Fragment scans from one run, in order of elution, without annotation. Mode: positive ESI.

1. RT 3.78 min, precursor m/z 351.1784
m/z	124.9374	211.1071	212.1051	221.0861	235.0984	236.1058	237.1156	247.0981	251.1342	276.1501	289.1404	336.1577	337.1645	351.1829
RA	91	87	84	168	132	999	193	247	89	95	86	255	199	688

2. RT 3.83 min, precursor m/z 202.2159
m/z	50.9396	98.9794	100.1095	128.9649	131.0617	132.0677	133.0681	137.8512	142.1589	143.1664	145.0782	146.1584	147.0865	172.0943
RA	77	86	162	143	139	999	252	99	120	155	416	81	67	72

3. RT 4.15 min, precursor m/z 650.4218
m/z	134.1016	180.9762	355.2385	455.9894	478.0015	502.9738	539.1912	540.0034	540.2723	547.5300	558.0173	622.0289	622.1217	623.0348
RA	34	35	40	43	70	45	35	148	39	35	59	999	39	186

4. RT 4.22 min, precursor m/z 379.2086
m/z	113.9626	210.0971	220.9797	221.0798	235.1006	236.1061	237.1116	264.1397	290.1557	316.1902	322.8976	364.1902	377.1582	379.2133
RA	148	114	89	100	109	999	250	116	98	111	95	154	91	840

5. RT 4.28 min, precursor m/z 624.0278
m/z	289.9417	331.9535	393.9697	413.9725	415.9751	455.9893	457.9858	475.9944	477.9908	540.0032	541.0087	558.0140	622.0286	624.0313
RA	21	33	39	25	22	31	16	44	64	146	26	40	999	38

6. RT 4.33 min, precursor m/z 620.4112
m/z	125.9928	289.9412	291.9401	331.9559	393.9695	413.9737	415.9713	455.9856	457.9815	475.9903	477.9874	540.0070	541.0100	558.0173
RA	107	134	116	159	287	155	210	201	105	319	443	999	184	454

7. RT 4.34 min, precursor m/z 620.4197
m/z	291.9409	311.9498	331.9550	351.9592	393.9718	394.9720	413.9819	415.9777	455.9832	475.9921	477.9925	540.0053	541.0043	558.0173
RA	114	134	143	137	261	121	219	129	316	275	460	999	274	426

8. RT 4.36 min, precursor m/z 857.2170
m/z	158.0907	203.1572	214.2740	219.1769	220.1779	315.0174	575.8756	620.0740	622.0247	643.3835	644.0092	677.8898	719.1952	734.7703
RA	73	68	65	999	237	81	72	71	272	65	71	68	68	68

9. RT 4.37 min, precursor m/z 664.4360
m/z	104.9926	147.1071	192.1352	290.9659	325.0595	389.1935	400.9716	404.0355	482.3806	483.3245	540.0118	557.7771	622.0217	623.0447
RA	117	112	106	115	108	106	110	119	112	108	126	115	999	190

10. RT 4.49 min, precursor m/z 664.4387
m/z	103.0735	147.1023	188.0039	245.1481	256.9789	273.1776	420.9810	482.9093	484.8339	500.8402	545.3363	587.9202	622.0283	623.0291
RA	237	116	119	126	131	111	129	126	131	124	136	119	999	192

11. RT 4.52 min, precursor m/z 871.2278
m/z	133.0836	188.0040	233.1923	233.2476	234.1900	241.0345	255.1653	297.9544	488.3303	561.2960	622.0091	622.8258	727.7912	746.1829
RA	174	134	999	180	159	159	143	137	140	143	286	137	165	165

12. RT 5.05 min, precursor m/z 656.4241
m/z	150.9793	200.9611	248.9806	323.1982	351.2029	371.8674	393.9669	413.9729	428.8926	473.3138	539.9951	622.0324	623.0278	624.0500
RA	110	180	115	153	117	104	133	117	176	117	212	999	388	255

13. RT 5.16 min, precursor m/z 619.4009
m/z	269.9422	289.9355	292.9312	329.9590	331.9524	351.9692	393.9685	413.9808	415.9734	455.9909	475.9932	477.9900	540.0061	558.0162
RA	76	78	109	104	92	104	219	166	117	154	234	232	999	358

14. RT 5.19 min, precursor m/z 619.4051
m/z	248.9303	289.9547	331.9596	351.9606	373.9633	393.9699	415.9690	455.9873	475.9946	477.9875	478.9983	540.0065	541.0016	558.0184
RA	138	216	144	146	140	395	338	173	495	553	138	999	247	447

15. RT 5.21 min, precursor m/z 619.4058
m/z	207.9527	269.9356	289.9412	353.9498	391.9786	393.9690	413.9806	415.9696	455.9865	475.9955	477.9926	540.0074	541.0110	558.0168
RA	76	75	96	80	105	158	145	145	104	76	404	999	118	213

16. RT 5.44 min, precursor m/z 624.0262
m/z	289.9410	331.9580	393.9726	413.9754	415.9737	455.9886	457.9865	475.9921	477.9888	478.9920	540.0068	558.0143	622.0290	624.0306
RA	21	31	31	28	28	34	20	42	60	22	139	45	999	27

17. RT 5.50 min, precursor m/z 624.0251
m/z	246.9235	289.9419	290.9369	331.9571	393.9710	413.9764	455.9904	475.9925	477.9866	478.9926	540.0074	541.0048	558.0169	622.0286
RA	21	20	18	22	43	56	26	33	75	20	168	19	73	999

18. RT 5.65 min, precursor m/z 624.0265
m/z	331.9582	351.9599	393.9711	413.9818	415.9785	455.9861	475.9943	477.9845	494.0090	540.0052	541.0145	558.0142	622.0286	624.0259
RA	21	20	35	20	27	25	58	67	21	128	22	56	999	31

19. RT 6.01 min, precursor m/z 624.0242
m/z	247.9369	329.9559	331.9521	393.9727	413.9737	415.9778	455.9884	475.9935	477.9886	540.0070	541.0178	558.0117	622.0276	624.0305
RA	16	21	16	21	20	22	16	31	66	103	18	33	999	27

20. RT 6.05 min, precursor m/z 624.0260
m/z	289.9350	331.9551	351.9615	393.9698	413.9795	414.9623	415.9768	455.9885	475.9960	477.9892	540.0049	558.0152	622.0286	624.0256
RA	21	25	24	29	34	19	19	35	26	58	140	53	999	55

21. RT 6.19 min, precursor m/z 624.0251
m/z	331.9527	351.9574	393.9724	413.9754	415.9731	455.9911	475.9886	477.9899	478.9852	540.0059	541.0120	558.0232	622.0288	624.0316
RA	29	18	38	43	28	23	32	35	16	128	28	49	999	21

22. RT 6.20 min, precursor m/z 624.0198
m/z	329.9593	331.9506	351.9575	393.9709	413.9765	415.9732	455.9883	475.9939	477.9930	540.0037	541.0065	558.0211	622.0281	624.0284
RA	28	39	22	56	31	22	44	45	81	117	28	56	999	42

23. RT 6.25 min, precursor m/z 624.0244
m/z	351.9566	393.9720	413.9781	415.9740	455.9862	456.9874	457.9906	475.9930	477.9880	540.0050	541.0111	558.0163	622.0296	624.0321
RA	25	23	29	20	36	19	17	37	58	114	29	42	999	31

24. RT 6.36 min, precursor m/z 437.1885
m/z	108.0879	109.0909	128.9480	136.0803	157.0798	223.1224	256.9440	259.1417	288.9718	303.1267	305.1749	359.7055	374.8876	437.1937
RA	47	47	45	50	50	51	42	48	45	103	45	43	48	999

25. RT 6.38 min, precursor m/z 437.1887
m/z	108.0941	120.0867	178.7974	210.9513	217.0835	226.9704	232.1376	290.9593	303.1430	311.1297	338.8846	356.3041	390.7291	437.1945
RA	44	60	49	51	46	47	49	53	52	57	51	47	49	999

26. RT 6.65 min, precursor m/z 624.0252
m/z	290.9242	331.9521	332.9373	393.9710	413.9749	455.9832	457.9787	475.9945	477.9877	540.0051	541.0147	558.0165	622.0296	624.0313
RA	23	25	29	68	44	47	28	40	66	120	65	40	999	26

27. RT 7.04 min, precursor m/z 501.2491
m/z	104.9884	169.0119	186.9941	223.0699	224.0680	229.9190	269.9959	284.9868	289.1071	329.9324	362.2633	417.2647	420.9724	430.8552
RA	500	409	999	717	427	491	418	481	518	445	518	427	445	463

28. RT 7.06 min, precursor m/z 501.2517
m/z	90.9745	104.9878	182.8890	184.8925	185.8889	186.9965	201.0290	203.0953	221.0867	223.0694	258.9387	269.9994	322.9734	425.2275
RA	546	999	546	627	511	546	639	581	569	581	522	743	592	581

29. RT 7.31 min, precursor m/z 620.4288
m/z	125.9929	287.9545	289.9383	291.9409	351.9612	373.9634	393.9721	413.9829	455.9929	475.9945	477.9882	478.9733	540.0039	558.0060
RA	216	292	199	284	252	259	435	352	269	340	400	304	999	664

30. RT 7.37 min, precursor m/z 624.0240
m/z	267.9375	289.9390	351.9561	354.9351	393.9736	415.9712	455.9865	475.9975	477.9889	540.0020	541.0024	558.0220	559.0245	622.0295
RA	21	34	34	22	52	31	38	41	63	115	34	38	24	999

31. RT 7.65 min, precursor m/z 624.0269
m/z	187.0018	269.9389	290.9236	292.9064	325.1566	393.9710	415.9747	455.9848	475.9941	477.9886	540.0067	541.0096	558.0163	622.0285
RA	36	33	29	29	32	41	45	32	39	76	185	52	35	999

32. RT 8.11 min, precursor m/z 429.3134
m/z	104.9877	137.9286	177.9823	184.8880	186.9939	208.9464	211.1626	262.9870	263.9839	266.8999	311.3022	323.1245	344.2338	352.2326
RA	999	254	280	518	409	238	202	844	212	218	223	264	254	259

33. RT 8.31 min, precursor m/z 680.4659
m/z	186.9934	269.0016	439.2026	440.2065	495.2630	496.2664	551.3272	552.3256	553.3364	607.3916	608.3936	663.4524	664.4554	665.4570
RA	236	164	181	162	999	369	952	393	118	640	304	529	143	128

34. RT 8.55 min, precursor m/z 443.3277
m/z	104.9949	129.9890	172.9775	184.8933	199.1248	281.1731	283.2676	302.8488	331.1836	342.8797	345.2846	356.9769	421.0187	443.3326
RA	208	108	108	205	103	108	123	88	85	103	118	113	85	999

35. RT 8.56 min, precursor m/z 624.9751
m/z	125.9913	187.0240	267.9384	311.9586	393.9662	415.9795	455.9917	520.0284	540.0010	553.8732	558.0175	559.0377	622.0287	623.0275
RA	58	83	63	65	93	75	120	61	124	69	72	96	999	271

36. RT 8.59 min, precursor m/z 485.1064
m/z	104.9929	149.1066	150.0463	186.9923	209.0339	223.0619	225.0601	226.0793	227.0161	227.0419	228.0689	281.0432	283.0519	301.0687
RA	530	401	435	557	652	999	659	401	408	809	394	524	510	612

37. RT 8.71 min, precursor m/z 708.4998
m/z	228.9839	439.2096	440.2013	495.2648	496.2698	497.2713	551.3281	552.3305	553.3191	607.3868	608.3953	609.3892	663.4563	664.4616
RA	95	171	176	678	607	200	999	300	147	748	461	163	531	354

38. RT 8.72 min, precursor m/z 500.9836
m/z	87.1221	104.9915	180.9043	185.1630	186.9953	201.9802	214.9910	241.7545	269.0002	358.7785	359.1327	363.0132	420.9857	432.1482
RA	144	151	114	130	999	165	144	117	133	128	162	135	159	122

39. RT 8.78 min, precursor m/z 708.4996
m/z	104.9911	186.9961	228.9866	338.3371	384.1349	439.2016	495.2659	496.2694	551.3268	552.3329	607.3914	608.3832	663.4575	664.4586
RA	114	181	124	113	100	273	519	231	999	388	704	252	651	498

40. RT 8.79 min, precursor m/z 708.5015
m/z	268.9958	383.1509	439.2050	495.2654	496.2739	497.2767	551.3286	552.3304	607.3911	608.3934	609.4016	663.4539	664.4548	665.4586
RA	152	136	209	725	442	150	805	253	999	487	222	846	551	206

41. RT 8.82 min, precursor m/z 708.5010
m/z	228.9843	393.0106	439.2056	495.2685	496.2724	497.2825	551.3303	552.3311	553.3334	607.3924	608.3969	609.4081	663.4504	664.4622
RA	82	106	222	453	254	87	999	298	138	910	195	134	945	510

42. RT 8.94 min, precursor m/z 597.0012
m/z	119.0930	128.9571	184.8855	186.9986	228.9733	254.9813	266.8951	269.0014	282.2798	299.0127	310.3165	311.3160	311.3441	406.8710
RA	138	149	196	999	199	144	407	415	158	147	138	163	163	147

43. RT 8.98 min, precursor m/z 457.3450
m/z	99.9526	129.9913	144.9472	186.9994	211.9870	222.9654	251.2075	281.9406	293.9968	311.9728	331.0897	369.1887	430.1791	457.3498
RA	95	105	90	92	97	243	107	129	95	107	151	107	105	999

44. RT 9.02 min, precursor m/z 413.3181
m/z	151.1167	151.1484	164.9193	165.0725	184.8902	204.1967	262.9852	263.9825	266.1387	273.1458	322.9633	367.2318	371.1611	378.8842
RA	638	569	638	680	597	624	999	555	583	652	708	652	888	680

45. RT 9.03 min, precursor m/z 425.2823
m/z	133.0840	169.2011	170.9724	172.9804	177.0077	184.9849	234.0508	262.9848	282.2769	299.2026	301.1388	324.3335	337.0397	425.2845
RA	121	113	113	129	110	138	118	201	165	118	116	129	127	999

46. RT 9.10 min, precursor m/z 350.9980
m/z	82.0890	103.9138	104.9918	107.0014	151.9955	182.8940	184.8896	184.9861	186.9976	187.0298	270.0098	296.9265	349.1871	349.2205
RA	113	108	999	125	129	120	381	127	690	120	115	117	175	115

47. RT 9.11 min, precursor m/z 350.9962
m/z	73.9381	104.9923	107.0035	128.9528	132.9831	157.8460	184.8913	186.9951	187.9980	268.9991	270.0016	290.1766	348.2660	349.2686
RA	125	999	146	112	112	109	717	602	141	208	123	141	115	115

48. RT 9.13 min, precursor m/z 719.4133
m/z	159.0762	186.9961	228.9822	244.9584	269.0047	307.1230	308.1332	409.8660	441.2377	442.2559	473.1903	474.1927	474.9795	475.9539
RA	215	330	999	269	365	296	296	223	496	242	254	519	231	219

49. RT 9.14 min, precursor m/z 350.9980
m/z	104.9920	106.9707	153.0984	161.0984	184.8892	184.9174	185.8922	186.8913	186.9972	188.0079	198.1388	267.9456	269.0044	269.9969
RA	999	71	57	71	350	77	78	71	457	61	71	52	285	102

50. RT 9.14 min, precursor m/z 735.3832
m/z	129.9903	164.9245	203.0874	228.9834	254.9851	255.2235	269.0014	338.9190	351.8716	409.0331	428.0871	467.8072	499.9041	544.3781
RA	470	495	445	646	688	420	999	495	436	378	394	378	403	411

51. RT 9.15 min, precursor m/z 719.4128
m/z	141.0737	148.9514	214.9713	228.9859	233.1786	268.9980	287.1437	307.1314	308.1338	308.8798	387.2638	404.8892	442.2697	474.2072
RA	279	235	283	999	240	466	259	451	298	264	235	255	240	269

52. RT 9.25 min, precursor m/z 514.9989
m/z	72.0555	104.9917	145.1270	163.1060	184.8905	185.8947	186.9963	188.0019	266.8900	269.0017	270.9679	346.7820	359.3295	457.3586
RA	70	411	60	67	102	57	999	86	215	538	57	77	57	78

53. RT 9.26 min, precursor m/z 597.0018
m/z	104.9892	184.8936	186.9966	187.9925	202.9027	228.9901	244.9532	266.8876	266.9762	268.9998	295.3215	310.3112	430.8969	481.1342
RA	256	111	999	113	113	115	117	228	120	568	117	113	113	124

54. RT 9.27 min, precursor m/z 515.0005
m/z	74.9418	104.9930	105.9986	129.9914	167.0121	184.8900	185.8912	186.9959	187.9999	226.8812	266.8960	269.0003	270.9515	379.1008
RA	72	253	80	70	61	275	116	999	137	59	146	277	65	59

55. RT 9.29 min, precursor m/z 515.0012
m/z	104.9903	105.9978	128.9535	184.8967	186.8912	186.9959	188.9712	189.0021	225.8672	239.1528	266.8945	268.9990	288.9323	372.1667
RA	407	66	110	133	90	999	68	78	66	66	75	305	71	79

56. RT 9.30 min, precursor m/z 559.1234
m/z	207.0343	223.0658	224.0627	225.0628	226.0545	227.0406	228.9855	281.0478	287.0056	355.0688	356.0734	357.0694	359.0727	373.1093
RA	393	439	419	959	384	666	621	444	404	469	999	767	464	555

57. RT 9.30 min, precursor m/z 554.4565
m/z	207.0336	223.0657	224.0693	225.0462	267.0011	268.0008	281.0546	282.0517	285.0114	299.0641	300.0631	355.0711	356.0736	357.0704
RA	315	712	247	517	318	191	421	205	303	459	209	999	485	286

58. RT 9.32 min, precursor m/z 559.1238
m/z	223.0625	225.0491	225.0583	225.0675	228.9850	269.0021	281.0533	299.0773	300.0645	301.0614	355.0702	357.0685	358.0707	373.1005
RA	630	579	462	416	714	495	478	449	714	999	500	693	495	437

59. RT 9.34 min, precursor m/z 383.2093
m/z	143.9247	161.1363	179.1893	222.9095	244.8415	265.0209	286.7025	301.2137	302.0473	302.2187	305.1621	339.1790	369.1254	381.2415
RA	85	85	119	89	99	119	105	999	99	218	93	83	179	89

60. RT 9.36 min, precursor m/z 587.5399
m/z	171.1416	184.8942	227.0823	247.0056	252.1528	276.8889	284.2867	369.3080	442.1736	499.4329	546.8956	549.0229	585.4041	585.5329
RA	714	771	614	756	714	671	571	585	671	656	599	642	599	999

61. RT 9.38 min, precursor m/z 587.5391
m/z	107.0816	128.9488	236.9913	282.2793	327.3413	389.3401	421.3254	481.3087	508.8979	542.4677	578.9933	585.5440	585.8558	587.5475
RA	63	103	66	72	64	78	66	64	75	73	69	75	83	999

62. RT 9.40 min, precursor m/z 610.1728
m/z	147.0688	221.0846	228.9844	239.0995	267.0010	281.2955	282.2882	283.2879	301.0673	310.3079	327.3378	355.0708	356.0751	565.5622
RA	169	208	204	221	159	154	349	174	152	274	320	999	214	154

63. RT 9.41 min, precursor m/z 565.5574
m/z	104.9939	128.9535	184.8890	228.9851	269.0032	280.2572	281.2932	282.2824	299.3081	309.3322	310.3116	318.9947	327.3365	403.0984
RA	221	104	230	124	129	110	175	553	189	134	999	124	113	110

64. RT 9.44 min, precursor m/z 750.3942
m/z	188.9675	193.0854	268.9991	271.9476	348.9159	351.1187	421.1949	655.3143	671.4678	680.9980	709.3813	710.3828	711.3781	712.3818
RA	177	142	459	130	115	118	152	169	130	147	891	687	999	223

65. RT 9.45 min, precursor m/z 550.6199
m/z	185.8938	187.0026	187.0651	251.0094	267.8894	275.2668	281.0514	288.2059	293.9904	298.3494	302.2130	304.9396	336.3830	346.7982
RA	866	590	542	566	542	529	529	566	614	518	674	542	542	999

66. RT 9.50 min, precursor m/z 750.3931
m/z	191.1314	227.2021	228.9901	268.9949	289.2367	343.1310	363.0599	383.2009	693.3588	709.3817	710.3835	711.3832	712.3896	713.3923
RA	104	114	110	185	120	142	108	104	126	999	641	822	134	252

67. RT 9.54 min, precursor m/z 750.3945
m/z	227.2098	270.0032	400.9931	487.3831	490.3288	497.5279	627.3619	656.5620	709.1597	709.3832	710.3780	711.3814	712.3823	747.4433
RA	82	76	59	63	63	59	68	70	62	999	390	509	358	92

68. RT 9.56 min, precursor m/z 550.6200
m/z	104.9889	131.8275	163.1517	187.9964	267.0022	285.2562	301.2215	309.0368	322.3489	324.8815	346.7991	385.1102	425.1053	510.6893
RA	999	635	517	588	552	505	870	611	576	505	564	505	529	541

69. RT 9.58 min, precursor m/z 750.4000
m/z	264.8943	269.0052	338.9626	346.7869	632.4922	653.2997	685.4401	696.3552	709.3128	709.3803	710.3823	711.3779	711.4673	712.3829
RA	87	184	99	100	91	91	117	91	130	999	402	564	140	335

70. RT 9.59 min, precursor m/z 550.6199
m/z	184.8873	253.2605	275.1211	282.2715	298.3398	302.8641	307.1186	319.2218	361.2241	386.1918	386.2348	477.3860	548.8731	550.6269
RA	105	97	101	155	99	99	120	110	103	105	103	99	129	999

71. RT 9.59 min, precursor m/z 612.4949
m/z	239.1032	282.2829	283.2832	299.0642	299.3063	309.3235	310.3130	311.3219	327.3413	355.0741	356.0703	417.0442	565.5627	566.5766
RA	292	259	192	204	513	518	999	263	489	635	261	220	364	220

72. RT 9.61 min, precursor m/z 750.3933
m/z	141.1707	172.9859	269.0063	498.7579	571.2260	685.4187	696.3532	702.2986	709.3818	710.3835	711.3790	712.3778	713.3801	748.5328
RA	77	89	89	89	87	199	100	83	999	461	426	190	90	112

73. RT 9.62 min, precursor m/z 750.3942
m/z	180.0555	202.8608	240.9676	403.1906	404.7454	516.0200	524.3786	628.2346	709.3825	710.3867	711.3900	712.3881	712.6068	713.3838
RA	65	75	76	65	70	65	85	73	999	372	552	210	82	72

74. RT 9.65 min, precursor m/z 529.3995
m/z	104.9931	107.0468	172.9884	184.9769	200.8689	217.0785	227.2058	228.9890	241.8666	280.9499	281.1437	307.1558	340.3739	367.2067
RA	852	691	720	720	720	852	720	779	661	823	720	705	734	999

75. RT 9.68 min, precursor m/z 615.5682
m/z	125.0071	149.0551	149.0996	184.8864	186.0957	226.8847	228.9825	239.0965	266.8955	294.9941	356.0620	422.0448	533.1443	613.5447
RA	525	515	618	895	505	536	525	618	772	587	515	546	587	999

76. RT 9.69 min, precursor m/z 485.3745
m/z	104.9938	129.9861	179.0482	184.8917	186.9975	187.9939	227.2202	246.1220	263.8636	264.9076	295.8552	319.7483	415.0231	459.2152
RA	780	712	643	999	726	643	712	835	616	630	794	726	671	712

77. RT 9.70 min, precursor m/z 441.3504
m/z	104.9951	139.0733	160.0175	175.0108	183.0483	184.8864	186.9484	239.2390	389.0974	399.1560	399.2712	410.8893	439.3557	441.3553
RA	90	59	80	62	65	72	83	60	59	70	62	72	73	999

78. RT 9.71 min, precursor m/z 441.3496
m/z	115.0953	129.9926	151.1069	172.9825	184.8877	189.1653	253.1089	260.0077	280.9537	292.7270	295.1304	328.1768	375.1469	425.3311
RA	552	999	762	670	592	578	644	565	631	749	618	592	644	697

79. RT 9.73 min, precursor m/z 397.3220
m/z	135.0803	184.8856	197.0317	214.9681	231.1000	244.9594	254.1822	299.1646	315.1993	317.1149	350.3397	357.1512	395.1658	395.3426
RA	999	875	875	958	875	729	749	791	791	978	707	791	749	875

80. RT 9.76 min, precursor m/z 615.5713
m/z	127.1100	171.1388	174.1517	184.8933	227.2079	283.2781	301.2146	312.3034	349.8821	354.9815	404.0090	539.4291	540.3809	613.5641
RA	885	785	671	999	757	700	771	685	757	728	700	700	799	943

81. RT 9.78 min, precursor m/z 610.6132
m/z	149.0470	221.0887	282.2831	283.2827	299.3093	309.3347	310.3069	327.3427	328.3412	355.0747	356.0785	400.9856	415.0457	565.5621
RA	215	218	999	275	484	340	889	575	235	294	260	215	224	382

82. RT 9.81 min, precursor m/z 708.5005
m/z	439.2046	440.2088	495.2664	496.2695	497.2704	551.3270	552.3322	553.3373	607.3909	608.3928	609.3979	663.4526	664.4561	665.4604
RA	231	98	912	329	94	999	425	80	867	415	81	984	331	112

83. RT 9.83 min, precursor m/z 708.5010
m/z	383.1454	439.2039	440.2113	495.2681	496.2723	551.3297	552.3318	553.3337	607.3896	608.3967	609.3932	663.4548	664.4592	665.4600
RA	49	232	50	924	268	999	387	76	686	338	131	624	373	114

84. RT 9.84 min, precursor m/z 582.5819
m/z	177.1080	214.8255	254.2450	268.9952	281.2968	282.2814	283.2834	283.3419	297.2878	299.3091	300.3140	537.5367	538.5361	541.8985
RA	53	53	75	53	245	999	180	55	60	458	116	333	162	54

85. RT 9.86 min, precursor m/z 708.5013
m/z	383.1392	439.2004	495.2685	496.2687	497.2723	551.3292	552.3314	553.3330	607.3926	608.3946	609.3962	663.4557	664.4582	665.4585
RA	50	130	915	316	78	867	309	70	999	443	108	979	502	102

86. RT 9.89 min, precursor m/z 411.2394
m/z	104.9941	143.0859	151.0945	161.0174	163.1109	164.1080	187.9963	248.1723	261.0665	263.1720	329.2431	330.2508	353.2226	369.1297
RA	143	104	95	89	97	93	97	102	89	95	999	180	99	138

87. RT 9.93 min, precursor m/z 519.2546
m/z	132.9876	251.0464	290.6923	307.1115	357.1418	363.1738	363.2383	364.1791	371.1723	419.2484	503.2340	517.2338	517.3691	519.2618
RA	15	23	14	44	18	119	15	32	19	54	18	17	21	999

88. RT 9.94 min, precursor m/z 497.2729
m/z	184.8911	252.0544	254.9863	283.1878	284.1725	308.1112	357.1429	413.2120	414.3748	421.2357	441.2169	442.2205	453.3361	495.3406
RA	251	246	251	272	251	384	328	241	261	318	999	518	236	251

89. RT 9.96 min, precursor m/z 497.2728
m/z	107.9684	166.0935	172.9883	187.0125	211.0214	248.8371	249.1885	309.1085	350.2208	365.1828	441.2188	442.2163	457.3106	497.2802
RA	42	40	42	40	45	41	46	41	44	70	358	50	51	999

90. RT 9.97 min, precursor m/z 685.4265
m/z	496.2594	517.3483	519.2625	520.2654	521.2682	522.2664	551.3298	552.3367	553.3378	601.2623	602.2713	609.3900	683.2703	683.4309
RA	52	35	999	327	64	34	51	38	44	41	40	47	50	38

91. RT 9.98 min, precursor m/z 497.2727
m/z	66.0483	104.9922	129.9893	133.0864	302.1439	307.1173	330.2766	365.1737	385.1489	440.3772	441.2178	442.2227	443.2248	495.5681
RA	117	352	117	174	124	169	133	187	142	128	999	261	216	162

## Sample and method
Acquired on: impact
Sample: material: sea surface water; extract: C18 solid-phase filter; method: injection 20 uL
Data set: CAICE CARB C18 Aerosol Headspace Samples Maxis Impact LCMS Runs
